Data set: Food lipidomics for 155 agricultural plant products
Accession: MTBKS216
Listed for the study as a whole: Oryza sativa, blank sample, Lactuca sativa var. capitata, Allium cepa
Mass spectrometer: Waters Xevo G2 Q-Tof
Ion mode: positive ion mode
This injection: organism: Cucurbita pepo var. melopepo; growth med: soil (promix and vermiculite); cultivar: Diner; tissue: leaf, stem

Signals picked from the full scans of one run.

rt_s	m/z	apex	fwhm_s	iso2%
650	916.874	1.5e3	4	23
650	917.894	1.2e3	6	-
650	149.025	8.7e2	7	-
650	241.203	4.6e2	6	-
650	338.344	3.7e2	4	-
650	167.037	4.0e2	5	-
651	916.891	1.2e3	7	-
651	129.100	6.3e2	3	-
651	1161.029	3.9e2	4	-
652	427.387	4.0e2	5	-
652	1051.906	3.2e2	4	-
653	1116.002	3.1e2	4	-
653	756.556	5.8e2	10	-
653	1137.852	4.4e2	3	-
653	1048.968	3.6e2	4	-
654	995.933	1.1e3	6	-
654	926.888	6.6e2	3	-
654	536.432	5.8e2	5	-
654	749.703	3.7e2	4	-
654	1045.783	7.9e2	5	-
654	981.920	6.1e2	3	-
654	1044.793	6.1e2	8	-
654	894.539	5.9e2	5	-
654	1043.775	5.9e2	5	-
654	927.906	3.4e2	5	-
655	893.528	5.6e2	5	-
655	904.889	7.1e2	6	30
655	914.879	6.4e2	5	-
655	171.150	5.1e2	8	-
655	951.900	4.3e2	3	-
655	118.088	3.7e2	3	-
655	695.450	3.4e2	4	-
656	689.506	4.5e2	9	-
656	1046.774	3.0e2	5	-
656	980.923	1.3e3	2	-
656	149.933	1.1e3	6	-
656	1047.974	7.3e2	2	-
656	710.478	3.8e2	3	-
657	279.166	5.7e2	2	-
657	219.173	4.5e2	2	-
657	915.860	4.4e2	3	-
657	688.496	9.6e2	3	-
657	1086.950	6.3e2	2	-
657	130.049	5.4e2	2	-
657	1136.855	3.2e2	2	-
657	688.487	1.2e3	8	-
657	693.447	6.5e2	3	-
657	756.558	5.3e2	3	-
657	689.476	4.1e2	2	-
658	981.926	7.5e2	2	-
658	1134.805	6.2e2	2	-
658	710.484	5.4e2	3	-
658	916.873	4.5e2	2	-
658	720.768	3.2e2	2	-
658	171.144	3.1e2	2	-
658	537.444	3.0e2	4	-
658	871.590	8.6e2	4	-
658	190.963	3.7e2	2	-
658	714.494	3.4e2	1	-
659	893.537	5.9e2	1	-
659	1086.996	4.2e2	1	-
659	917.886	3.4e2	2	-
659	241.196	4.4e2	2	-
659	872.569	5.8e2	7	-
659	129.105	3.2e2	2	-
660	188.958	9.5e2	6	-
660	1108.071	3.1e2	4	-
660	873.581	7.0e2	2	-
660	1015.936	3.4e2	3	-
660	756.555	5.6e2	4	-
660	209.083	4.4e2	2	-
661	149.020	8.0e2	2	-
661	712.494	6.0e2	5	-
661	956.897	5.5e2	2	-
661	1299.157	3.1e2	3	-
662	1299.141	4.5e2	5	-
662	907.537	4.4e2	2	-
662	671.460	4.3e2	2	-
662	711.472	3.6e2	2	-
662	413.261	3.1e2	2	-
662	419.320	3.4e2	2	-
662	338.340	4.8e2	6	-
662	241.203	4.3e2	2	-
662	207.161	3.3e2	4	-
663	894.536	5.2e2	3	-
663	778.525	3.6e2	3	-
663	167.033	3.6e2	4	-
663	996.913	3.8e2	2	-
663	715.432	5.0e2	2	-
663	170.130	1.2e3	18	-
663	758.553	6.9e2	2	-
663	536.428	6.2e2	2	-
663	690.508	5.9e2	2	-
664	996.934	5.6e2	3	-
664	714.505	4.4e2	3	-
664	1300.157	3.8e2	2	-
664	756.542	7.4e2	2	-
664	712.481	6.1e2	4	-
664	893.542	5.4e2	4	-
664	1035.940	6.0e2	2	-
664	780.538	4.4e2	2	-
664	693.457	4.3e2	3	-
665	689.492	4.9e2	4	-
665	279.161	3.8e2	4	-
665	907.508	5.4e2	2	-
665	1299.161	3.8e2	2	-
666	996.941	1.2e3	4	10
666	1085.805	6.1e2	3	-
666	1037.963	5.0e2	1	-
666	712.494	4.2e2	1	-
666	746.775	3.8e2	3	-
666	129.104	3.7e2	3	-
666	171.138	5.6e2	2	-
667	1035.962	6.2e2	2	-
667	872.586	8.4e2	3	-
667	1036.953	4.5e2	3	-
667	691.503	3.6e2	3	-
668	1022.970	4.5e2	2	-
668	695.459	3.6e2	1	-
668	1084.806	3.2e2	2	-
668	689.480	5.8e2	2	-
668	167.036	3.6e2	8	-
668	964.921	3.5e2	5	-
668	712.481	3.7e2	3	-
668	1085.793	3.4e2	1	-
668	1035.934	3.3e2	3	-
669	893.551	5.9e2	3	-
669	746.794	4.1e2	2	-
669	1086.807	4.0e2	3	-
669	710.481	3.7e2	2	-
669	279.093	3.5e2	1	-
669	536.431	5.7e2	2	-
669	996.916	5.6e2	3	-
669	871.573	8.9e2	3	-
670	941.929	4.8e2	2	-
670	996.962	3.9e2	2	-
670	894.547	3.4e2	4	-
670	171.147	3.1e2	2	-
670	1020.956	1.1e3	1	44
670	892.517	4.6e2	2	-
670	147.932	1.1e3	14	-
670	693.453	5.7e2	5	-
670	130.047	4.4e2	2	-
670	1024.954	1.1e3	1	-
670	573.481	4.8e2	3	-
671	188.961	6.8e2	2	-
671	1020.923	5.0e2	3	-
671	1073.785	4.1e2	2	-
671	940.937	3.4e2	3	-
671	536.437	3.8e2	4	-
671	687.688	3.2e2	4	-
672	1071.806	6.7e2	3	-
672	996.941	6.3e2	4	-
672	758.575	3.3e2	3	-
673	1073.809	8.5e2	4	-
673	279.161	4.1e2	5	-
673	199.170	3.1e2	5	-
673	1025.928	4.3e2	5	-
673	693.440	3.7e2	5	-
673	965.940	3.6e2	4	-
674	1024.960	1.5e3	4	-
674	338.342	3.4e2	8	-
674	409.384	7.5e2	4	-
674	1072.798	4.4e2	6	-
674	1089.017	3.4e2	3	-
674	392.285	3.3e2	2	-
675	1072.830	6.0e2	4	-
675	1025.976	5.8e2	7	-
675	756.562	3.8e2	3	-
675	111.094	3.6e2	3	-
675	757.553	3.1e2	4	-
675	1245.032	4.5e2	4	-
676	1244.046	1.1e3	2	-
676	987.878	3.4e2	3	-
676	1087.985	8.7e2	4	-
676	918.918	3.6e2	3	-
676	688.496	1.3e3	8	-
676	871.577	9.3e2	2	-
677	690.513	6.2e2	3	-
677	893.546	6.0e2	4	-
677	712.505	3.3e2	3	-
677	1245.063	9.8e2	6	-
677	713.497	4.7e2	2	-
677	695.459	3.9e2	2	-
677	693.462	3.7e2	8	-
677	1088.972	3.6e2	2	-
678	918.899	5.6e2	4	-
678	536.437	4.0e2	3	-
678	410.388	3.2e2	3	-
678	907.541	5.0e2	2	-
678	1135.820	4.8e2	3	-
678	984.934	1.1e3	1	-
678	872.575	8.8e2	6	-
678	893.529	5.6e2	2	-
678	756.541	5.4e2	3	-
678	716.521	3.1e2	2	-
679	872.593	4.9e2	3	-
679	1035.954	3.6e2	1	-
679	772.796	3.2e2	3	-
679	188.956	9.3e2	4	-
